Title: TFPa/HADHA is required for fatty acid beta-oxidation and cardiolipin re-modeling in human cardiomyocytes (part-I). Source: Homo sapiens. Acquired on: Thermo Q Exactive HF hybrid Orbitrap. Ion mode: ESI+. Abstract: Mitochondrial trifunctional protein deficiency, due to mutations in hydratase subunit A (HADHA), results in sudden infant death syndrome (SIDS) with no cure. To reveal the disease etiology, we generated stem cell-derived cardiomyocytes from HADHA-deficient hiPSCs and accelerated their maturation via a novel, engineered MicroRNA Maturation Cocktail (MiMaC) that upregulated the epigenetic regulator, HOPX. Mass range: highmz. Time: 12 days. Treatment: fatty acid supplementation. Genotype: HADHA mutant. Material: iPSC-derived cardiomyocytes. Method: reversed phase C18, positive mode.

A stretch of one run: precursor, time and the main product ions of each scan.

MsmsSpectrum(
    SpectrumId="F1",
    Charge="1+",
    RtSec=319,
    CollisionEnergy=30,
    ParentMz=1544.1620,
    peak_list=[
    (86.096,103),
    (125.000,56),
    (184.073,999),
    (734.569,105),
    (810.600,102),
    (1544.161,67)
]
)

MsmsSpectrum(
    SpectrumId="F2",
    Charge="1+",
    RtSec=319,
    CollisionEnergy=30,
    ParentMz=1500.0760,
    peak_list=[
    (79.054,109),
    (81.070,210),
    (91.054,194),
    (93.070,178),
    (95.085,199),
    (105.070,114),
    (107.085,96),
    (109.101,80),
    (119.086,169),
    (121.101,111),
    (131.085,62),
    (133.101,125),
    (184.073,569),
    (203.179,99),
    (292.299,117),
    (361.273,999),
    (364.261,137),
    (387.289,376),
    (390.276,562),
    (609.523,232),
    (734.567,98),
    (750.542,135)
]
)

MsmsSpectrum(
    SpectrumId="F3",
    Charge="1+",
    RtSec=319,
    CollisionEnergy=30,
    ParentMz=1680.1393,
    peak_list=[
    (71.086,56),
    (72.837,32),
    (79.054,30),
    (81.070,75),
    (83.086,28),
    (85.101,40),
    (91.054,71),
    (93.070,42),
    (95.086,86),
    (105.070,43),
    (107.086,23),
    (109.101,38),
    (119.086,43),
    (121.101,26),
    (131.086,23),
    (133.101,29),
    (203.180,25),
    (267.268,21),
    (304.203,23),
    (341.304,35),
    (655.566,999)
]
)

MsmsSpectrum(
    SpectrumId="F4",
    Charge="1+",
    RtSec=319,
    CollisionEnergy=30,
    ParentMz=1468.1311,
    peak_list=[
    (86.096,90),
    (125.000,47),
    (184.073,999),
    (734.568,183),
    (1468.130,68)
]
)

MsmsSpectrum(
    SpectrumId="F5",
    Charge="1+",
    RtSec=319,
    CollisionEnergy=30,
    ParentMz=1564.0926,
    peak_list=[
    (79.054,99),
    (81.070,143),
    (91.054,139),
    (93.070,120),
    (95.086,168),
    (105.070,90),
    (107.085,100),
    (109.101,60),
    (119.086,119),
    (121.102,72),
    (129.054,63),
    (133.101,81),
    (184.073,117),
    (203.180,99),
    (266.284,131),
    (269.225,62),
    (279.267,72),
    (361.273,999),
    (364.261,505),
    (583.508,163),
    (655.565,293),
    (724.531,104)
]
)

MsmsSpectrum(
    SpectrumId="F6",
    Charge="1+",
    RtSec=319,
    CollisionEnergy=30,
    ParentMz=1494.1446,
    peak_list=[
    (86.096,100),
    (125.000,54),
    (184.073,999),
    (734.569,107),
    (760.584,111),
    (1494.145,85)
]
)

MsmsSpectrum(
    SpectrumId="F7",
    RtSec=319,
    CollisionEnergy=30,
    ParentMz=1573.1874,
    peak_list=[
    (86.096,109),
    (125.000,54),
    (184.073,999),
    (185.077,181),
    (186.078,52),
    (734.570,22),
    (735.570,51),
    (736.576,39),
    (837.615,42),
    (838.622,47),
    (839.624,22),
    (1573.188,83)
]
)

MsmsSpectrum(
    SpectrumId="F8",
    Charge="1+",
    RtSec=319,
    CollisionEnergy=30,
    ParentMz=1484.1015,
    peak_list=[
    (86.096,68),
    (125.000,35),
    (184.073,999),
    (734.569,240)
]
)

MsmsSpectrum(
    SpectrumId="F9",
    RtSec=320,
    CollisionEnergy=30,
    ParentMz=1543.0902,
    peak_list=[
    (79.054,112),
    (81.070,157),
    (83.086,42),
    (91.054,97),
    (93.070,96),
    (95.086,141),
    (105.070,41),
    (109.101,46),
    (119.086,73),
    (121.101,47),
    (133.101,45),
    (135.117,81),
    (184.073,590),
    (185.076,81),
    (304.228,69),
    (361.274,328),
    (362.278,50),
    (387.287,36),
    (390.277,123),
    (651.534,999),
    (652.538,881),
    (793.564,34)
]
)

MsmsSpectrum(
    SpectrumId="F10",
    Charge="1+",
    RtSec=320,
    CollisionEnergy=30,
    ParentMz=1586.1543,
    peak_list=[
    (86.096,88),
    (125.000,46),
    (184.073,999),
    (836.616,196)
]
)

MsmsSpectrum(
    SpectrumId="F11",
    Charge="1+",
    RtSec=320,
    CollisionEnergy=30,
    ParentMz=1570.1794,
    peak_list=[
    (86.096,103),
    (125.000,57),
    (184.073,999),
    (185.077,63),
    (734.569,53),
    (735.572,47),
    (836.615,47),
    (837.619,57)
]
)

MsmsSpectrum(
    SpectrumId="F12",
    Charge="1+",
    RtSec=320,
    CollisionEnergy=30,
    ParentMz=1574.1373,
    peak_list=[
    (86.096,86),
    (125.000,47),
    (184.073,999),
    (185.077,62),
    (734.569,131),
    (735.572,114)
]
)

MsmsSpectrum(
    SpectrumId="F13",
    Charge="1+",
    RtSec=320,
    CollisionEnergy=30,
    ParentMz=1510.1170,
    peak_list=[
    (86.096,73),
    (125.000,40),
    (184.073,999),
    (760.584,204)
]
)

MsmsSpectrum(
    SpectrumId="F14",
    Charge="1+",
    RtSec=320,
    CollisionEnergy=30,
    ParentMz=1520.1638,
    peak_list=[
    (86.096,111),
    (125.000,60),
    (184.073,999),
    (760.584,209),
    (1520.160,77)
]
)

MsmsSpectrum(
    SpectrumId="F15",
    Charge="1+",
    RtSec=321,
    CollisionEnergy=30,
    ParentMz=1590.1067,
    peak_list=[
    (79.054,145),
    (81.070,207),
    (91.054,182),
    (93.070,162),
    (95.086,199),
    (105.070,112),
    (107.086,109),
    (109.101,89),
    (119.086,182),
    (121.101,101),
    (129.055,68),
    (131.085,83),
    (133.101,112),
    (184.073,85),
    (203.180,107),
    (292.300,115),
    (361.273,999),
    (387.290,78),
    (390.276,570),
    (609.524,183),
    (655.565,273),
    (750.542,110)
]
)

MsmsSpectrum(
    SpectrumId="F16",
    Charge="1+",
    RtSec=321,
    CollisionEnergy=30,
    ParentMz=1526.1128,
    peak_list=[
    (86.096,74),
    (125.000,40),
    (184.073,999),
    (185.077,68),
    (304.219,23),
    (387.290,27),
    (390.277,27),
    (734.569,155),
    (735.572,130),
    (792.588,20),
    (793.591,27)
]
)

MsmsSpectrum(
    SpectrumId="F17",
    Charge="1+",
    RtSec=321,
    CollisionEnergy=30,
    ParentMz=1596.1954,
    peak_list=[
    (86.096,122),
    (125.000,62),
    (184.073,999),
    (185.077,59),
    (760.584,46),
    (761.588,47),
    (836.616,42),
    (837.619,53)
]
)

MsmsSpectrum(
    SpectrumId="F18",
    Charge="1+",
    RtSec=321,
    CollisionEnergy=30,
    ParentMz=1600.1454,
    peak_list=[
    (86.096,86),
    (125.000,42),
    (184.073,999),
    (185.077,28),
    (734.567,23),
    (760.584,195)
]
)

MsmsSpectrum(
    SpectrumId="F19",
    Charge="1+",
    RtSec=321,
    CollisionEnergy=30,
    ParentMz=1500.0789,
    peak_list=[
    (79.054,116),
    (81.070,166),
    (91.054,165),
    (93.070,145),
    (95.086,170),
    (105.070,101),
    (107.086,78),
    (109.101,73),
    (119.085,153),
    (121.101,88),
    (133.101,113),
    (184.073,102),
    (203.179,127),
    (292.300,108),
    (361.274,999),
    (362.277,361),
    (390.277,592),
    (391.279,167),
    (609.523,145),
    (610.526,119),
    (750.540,79),
    (751.545,74)
]
)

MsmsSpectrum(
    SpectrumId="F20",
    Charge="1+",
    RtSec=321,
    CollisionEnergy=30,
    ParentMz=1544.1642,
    peak_list=[
    (86.096,107),
    (125.000,53),
    (184.073,999),
    (734.569,77),
    (810.600,84),
    (1544.160,67)
]
)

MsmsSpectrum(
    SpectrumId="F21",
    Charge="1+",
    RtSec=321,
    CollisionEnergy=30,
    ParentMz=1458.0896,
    peak_list=[
    (86.096,66),
    (125.000,37),
    (184.073,999),
    (304.222,30),
    (734.568,211)
]
)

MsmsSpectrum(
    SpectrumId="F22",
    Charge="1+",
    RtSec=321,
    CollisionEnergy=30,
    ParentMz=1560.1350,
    peak_list=[
    (86.096,88),
    (125.000,41),
    (184.073,999),
    (185.077,55),
    (810.599,107),
    (811.610,111)
]
)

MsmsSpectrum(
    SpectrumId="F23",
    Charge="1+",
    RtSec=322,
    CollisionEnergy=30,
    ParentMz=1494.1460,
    peak_list=[
    (86.096,96),
    (125.000,53),
    (184.073,999),
    (734.569,112),
    (760.584,108),
    (1494.145,88)
]
)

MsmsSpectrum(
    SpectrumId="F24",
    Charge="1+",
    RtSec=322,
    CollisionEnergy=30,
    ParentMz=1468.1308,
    peak_list=[
    (86.096,91),
    (125.000,50),
    (184.073,999),
    (734.569,216),
    (1468.127,80)
]
)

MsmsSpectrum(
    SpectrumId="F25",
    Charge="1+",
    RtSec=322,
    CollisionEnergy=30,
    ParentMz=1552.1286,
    peak_list=[
    (86.096,84),
    (125.000,36),
    (184.073,999),
    (760.585,191),
    (792.586,27),
    (1552.147,23)
]
)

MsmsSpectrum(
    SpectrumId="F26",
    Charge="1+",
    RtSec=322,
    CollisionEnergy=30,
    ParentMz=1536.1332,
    peak_list=[
    (86.096,85),
    (125.000,49),
    (184.073,999),
    (185.077,63),
    (760.583,115),
    (761.587,109)
]
)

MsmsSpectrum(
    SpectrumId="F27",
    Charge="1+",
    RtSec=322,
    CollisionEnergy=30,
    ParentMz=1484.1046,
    peak_list=[
    (86.096,76),
    (125.000,38),
    (184.073,999),
    (734.569,147),
    (760.583,63)
]
)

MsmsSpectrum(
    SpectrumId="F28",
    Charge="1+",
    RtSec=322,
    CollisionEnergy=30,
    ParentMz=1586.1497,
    peak_list=[
    (86.096,106),
    (125.000,49),
    (184.073,999),
    (304.209,66),
    (836.616,185)
]
)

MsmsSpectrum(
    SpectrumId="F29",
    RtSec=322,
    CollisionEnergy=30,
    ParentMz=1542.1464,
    peak_list=[
    (71.073,32),
    (81.070,54),
    (86.096,280),
    (86.948,37),
    (95.085,45),
    (146.982,585),
    (184.073,309),
    (198.090,48),
    (304.204,63),
    (577.521,121),
    (599.502,310),
    (651.533,49),
    (723.491,242),
    (782.566,999),
    (1542.150,162)
]
)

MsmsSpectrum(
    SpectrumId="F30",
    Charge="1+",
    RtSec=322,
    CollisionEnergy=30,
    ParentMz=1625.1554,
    peak_list=[
    (86.096,66),
    (124.999,54),
    (184.073,999),
    (304.203,55),
    (760.584,238)
]
)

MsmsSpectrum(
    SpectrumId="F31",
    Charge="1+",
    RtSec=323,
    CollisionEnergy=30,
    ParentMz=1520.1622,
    peak_list=[
    (86.096,97),
    (125.000,51),
    (184.073,999),
    (760.585,189),
    (1520.160,64)
]
)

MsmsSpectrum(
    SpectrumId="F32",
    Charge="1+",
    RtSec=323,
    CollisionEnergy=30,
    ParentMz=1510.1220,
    peak_list=[
    (86.096,73),
    (125.000,41),
    (184.073,999),
    (185.077,60),
    (760.585,121),
    (761.587,120)
]
)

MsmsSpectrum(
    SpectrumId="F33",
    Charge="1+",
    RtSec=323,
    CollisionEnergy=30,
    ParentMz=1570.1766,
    peak_list=[
    (86.096,119),
    (125.000,65),
    (184.073,999),
    (185.077,68),
    (760.586,46),
    (761.588,44),
    (810.602,45),
    (811.604,51)
]
)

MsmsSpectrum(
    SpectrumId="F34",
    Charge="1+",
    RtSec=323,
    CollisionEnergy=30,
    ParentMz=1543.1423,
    peak_list=[
    (71.073,28),
    (81.070,67),
    (83.086,28),
    (86.096,428),
    (86.949,27),
    (95.085,72),
    (97.101,23),
    (125.000,50),
    (146.982,871),
    (184.073,686),
    (198.088,90),
    (304.192,25),
    (577.518,131),
    (578.524,89),
    (599.501,367),
    (600.504,255),
    (723.492,280),
    (724.495,211),
    (760.579,51),
    (782.566,999),
    (783.569,880),
    (1543.141,348)
]
)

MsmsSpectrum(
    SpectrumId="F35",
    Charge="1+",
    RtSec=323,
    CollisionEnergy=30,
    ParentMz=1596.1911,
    peak_list=[
    (86.096,105),
    (125.000,58),
    (184.073,999),
    (760.585,116),
    (836.615,133),
    (1596.191,70)
]
)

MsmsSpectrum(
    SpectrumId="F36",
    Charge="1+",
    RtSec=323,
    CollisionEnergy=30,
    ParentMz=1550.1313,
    peak_list=[
    (86.096,78),
    (125.000,40),
    (184.073,999),
    (760.585,193)
]
)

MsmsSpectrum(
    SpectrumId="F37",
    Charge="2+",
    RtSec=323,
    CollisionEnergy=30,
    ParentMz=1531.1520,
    peak_list=[
    (86.096,187),
    (98.984,22),
    (125.000,35),
    (146.982,27),
    (167.180,22),
    (184.073,999),
    (185.077,68),
    (198.088,33),
    (304.203,117),
    (478.326,75),
    (504.342,38),
    (599.499,22),
    (723.479,23),
    (760.578,33),
    (761.583,32),
    (762.589,22),
    (782.564,87),
    (1520.172,38),
    (1531.149,128),
    (1542.118,22),
    (1694.662,22),
    (2766.406,22)
]
)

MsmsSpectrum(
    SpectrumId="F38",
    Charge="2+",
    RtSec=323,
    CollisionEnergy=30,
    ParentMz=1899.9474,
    peak_list=[
    (86.096,78),
    (125.000,39),
    (184.073,999),
    (185.077,39),
    (760.584,117),
    (761.587,43),
    (1520.163,88),
    (1521.163,94)
]
)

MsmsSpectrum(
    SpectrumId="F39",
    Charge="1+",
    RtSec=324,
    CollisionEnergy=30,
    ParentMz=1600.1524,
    peak_list=[
    (86.096,84),
    (125.000,42),
    (184.073,999),
    (185.077,65),
    (760.585,114),
    (761.587,99)
]
)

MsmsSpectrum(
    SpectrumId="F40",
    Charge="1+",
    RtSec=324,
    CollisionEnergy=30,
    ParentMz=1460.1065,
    peak_list=[
    (86.096,60),
    (125.000,35),
    (184.073,999),
    (304.205,21),
    (760.584,202)
]
)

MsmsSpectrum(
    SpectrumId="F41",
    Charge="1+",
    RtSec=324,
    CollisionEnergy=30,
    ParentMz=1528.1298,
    peak_list=[
    (86.096,92),
    (125.000,46),
    (184.073,999),
    (304.218,22),
    (760.585,214)
]
)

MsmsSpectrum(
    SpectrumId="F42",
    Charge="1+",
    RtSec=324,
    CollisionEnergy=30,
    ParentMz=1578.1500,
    peak_list=[
    (86.096,79),
    (125.000,24),
    (184.073,999),
    (304.214,54),
    (760.585,150),
    (818.604,44)
]
)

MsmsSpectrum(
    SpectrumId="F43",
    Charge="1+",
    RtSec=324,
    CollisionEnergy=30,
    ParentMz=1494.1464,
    peak_list=[
    (86.096,99),
    (125.000,58),
    (184.073,999),
    (734.569,108),
    (760.584,119),
    (1494.145,85)
]
)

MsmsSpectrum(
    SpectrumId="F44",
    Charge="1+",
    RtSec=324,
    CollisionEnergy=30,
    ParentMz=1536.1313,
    peak_list=[
    (86.096,81),
    (125.000,38),
    (184.073,999),
    (304.208,35),
    (760.583,224)
]
)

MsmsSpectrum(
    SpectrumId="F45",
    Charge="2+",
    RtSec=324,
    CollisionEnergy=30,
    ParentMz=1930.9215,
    peak_list=[
    (86.096,80),
    (125.000,38),
    (184.073,999),
    (185.076,32),
    (760.585,273),
    (761.587,90),
    (1520.169,67),
    (1521.166,60)
]
)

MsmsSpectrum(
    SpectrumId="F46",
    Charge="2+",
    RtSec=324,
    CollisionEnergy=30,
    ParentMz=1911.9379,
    peak_list=[
    (86.096,119),
    (125.000,50),
    (146.982,71),
    (184.073,999),
    (185.076,59),
    (198.088,23),
    (304.212,29),
    (577.516,26),
    (599.504,43),
    (760.584,128),
    (761.590,82),
    (782.566,65),
    (783.563,33),
    (1520.156,48),
    (1521.166,62),
    (1542.134,22),
    (1543.110,24)
]
)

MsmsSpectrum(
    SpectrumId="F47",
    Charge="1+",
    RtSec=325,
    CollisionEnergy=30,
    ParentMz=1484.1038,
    peak_list=[
    (86.096,85),
    (125.000,42),
    (184.073,999),
    (304.200,37),
    (760.584,233)
]
)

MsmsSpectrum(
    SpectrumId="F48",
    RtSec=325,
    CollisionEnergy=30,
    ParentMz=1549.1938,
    peak_list=[
    (86.096,120),
    (125.000,60),
    (184.073,999),
    (185.077,175),
    (186.078,57),
    (761.585,37),
    (762.589,27),
    (787.601,29),
    (788.607,32),
    (1549.182,64)
]
)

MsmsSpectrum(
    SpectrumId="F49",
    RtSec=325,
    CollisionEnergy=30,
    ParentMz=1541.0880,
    peak_list=[
    (81.070,99),
    (83.085,57),
    (86.096,61),
    (91.054,32),
    (93.070,23),
    (95.085,87),
    (97.101,64),
    (107.085,28),
    (109.101,74),
    (119.085,20),
    (121.101,28),
    (184.073,420),
    (185.076,20),
    (304.197,70),
    (352.283,24),
    (361.274,239),
    (362.275,90),
    (390.275,113),
    (605.550,999),
    (609.518,25),
    (780.579,24)
]
)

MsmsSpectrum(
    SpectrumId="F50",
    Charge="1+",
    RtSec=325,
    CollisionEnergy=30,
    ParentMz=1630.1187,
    peak_list=[
    (71.086,29),
    (79.054,32),
    (81.070,121),
    (83.085,46),
    (85.101,51),
    (91.054,45),
    (93.070,48),
    (95.085,173),
    (97.101,31),
    (105.070,28),
    (109.101,56),
    (119.086,30),
    (123.116,29),
    (184.073,129),
    (304.188,50),
    (304.227,62),
    (341.307,54),
    (431.150,28),
    (605.549,826),
    (655.565,999),
    (943.433,32),
    (1510.740,28)
]
)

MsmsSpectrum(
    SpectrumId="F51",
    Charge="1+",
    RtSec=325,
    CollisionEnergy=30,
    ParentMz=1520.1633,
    peak_list=[
    (86.096,104),
    (125.000,51),
    (184.073,999),
    (760.584,171),
    (1520.158,56)
]
)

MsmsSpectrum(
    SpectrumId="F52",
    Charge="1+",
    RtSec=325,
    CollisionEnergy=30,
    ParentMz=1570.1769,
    peak_list=[
    (86.096,116),
    (125.000,63),
    (184.073,999),
    (185.076,60),
    (760.584,46),
    (761.587,40),
    (810.600,43),
    (811.603,44)
]
)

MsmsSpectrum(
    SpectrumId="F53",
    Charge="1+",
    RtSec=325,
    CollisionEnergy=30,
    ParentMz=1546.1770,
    peak_list=[
    (86.096,104),
    (125.000,49),
    (184.073,999),
    (760.584,89),
    (786.600,89),
    (1546.176,63)
]
)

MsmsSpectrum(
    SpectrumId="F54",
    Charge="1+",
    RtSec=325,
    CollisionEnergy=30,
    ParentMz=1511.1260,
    peak_list=[
    (86.096,67),
    (125.000,37),
    (184.073,999),
    (185.077,28),
    (760.584,181),
    (761.589,55)
]
)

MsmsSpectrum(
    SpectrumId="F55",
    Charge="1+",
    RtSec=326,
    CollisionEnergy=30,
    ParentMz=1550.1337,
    peak_list=[
    (86.096,90),
    (125.000,48),
    (184.073,999),
    (185.077,30),
    (760.584,193)
]
)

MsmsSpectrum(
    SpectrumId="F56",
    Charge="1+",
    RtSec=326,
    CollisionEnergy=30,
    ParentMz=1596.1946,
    peak_list=[
    (86.096,110),
    (125.000,60),
    (184.073,999),
    (185.077,58),
    (786.601,38),
    (787.603,34),
    (810.600,37),
    (811.604,39)
]
)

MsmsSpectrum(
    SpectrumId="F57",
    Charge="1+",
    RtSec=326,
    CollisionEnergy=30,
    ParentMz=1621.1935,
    peak_list=[
    (86.096,129),
    (125.000,71),
    (184.073,999),
    (185.077,60),
    (810.600,73),
    (811.604,78),
    (1621.199,35)
]
)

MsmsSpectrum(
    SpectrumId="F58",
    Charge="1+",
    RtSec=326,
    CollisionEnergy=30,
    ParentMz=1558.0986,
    peak_list=[
    (71.086,63),
    (79.054,57),
    (81.070,138),
    (83.085,62),
    (85.101,61),
    (86.096,50),
    (91.054,78),
    (93.070,51),
    (95.086,153),
    (97.101,35),
    (105.070,60),
    (109.101,65),
    (119.086,70),
    (133.101,46),
    (184.073,353),
    (239.236,37),
    (313.273,37),
    (605.547,52),
    (627.534,999),
    (628.537,869),
    (768.547,40),
    (769.554,40)
]
)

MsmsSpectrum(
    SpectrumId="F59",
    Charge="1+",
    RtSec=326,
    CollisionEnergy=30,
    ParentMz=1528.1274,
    peak_list=[
    (86.096,76),
    (125.000,35),
    (184.073,999),
    (760.584,257)
]
)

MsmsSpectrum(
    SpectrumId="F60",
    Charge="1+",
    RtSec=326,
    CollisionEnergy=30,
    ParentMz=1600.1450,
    peak_list=[
    (86.096,94),
    (125.000,45),
    (184.073,999),
    (185.077,67),
    (186.078,27),
    (760.584,59),
    (810.600,140)
]
)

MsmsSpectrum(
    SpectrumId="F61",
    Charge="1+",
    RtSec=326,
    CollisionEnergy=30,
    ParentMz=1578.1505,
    peak_list=[
    (86.096,89),
    (125.000,45),
    (184.073,999),
    (185.076,39),
    (786.600,37),
    (787.606,33),
    (810.600,132)
]
)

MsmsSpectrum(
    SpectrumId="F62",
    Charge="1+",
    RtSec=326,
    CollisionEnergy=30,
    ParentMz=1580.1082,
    peak_list=[
    (71.085,35),
    (81.070,52),
    (83.086,41),
    (85.101,28),
    (86.096,80),
    (95.086,72),
    (97.101,45),
    (109.101,43),
    (121.101,25),
    (125.000,47),
    (135.116,21),
    (184.073,911),
    (185.077,93),
    (265.252,25),
    (352.284,34),
    (605.550,999),
    (786.603,25),
    (810.602,42),
    (811.603,79),
    (812.606,49)
]
)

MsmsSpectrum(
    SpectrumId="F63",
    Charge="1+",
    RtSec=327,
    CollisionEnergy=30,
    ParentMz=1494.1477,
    peak_list=[
    (86.096,86),
    (125.000,46),
    (184.073,999),
    (734.570,141),
    (760.584,141),
    (1494.147,111)
]
)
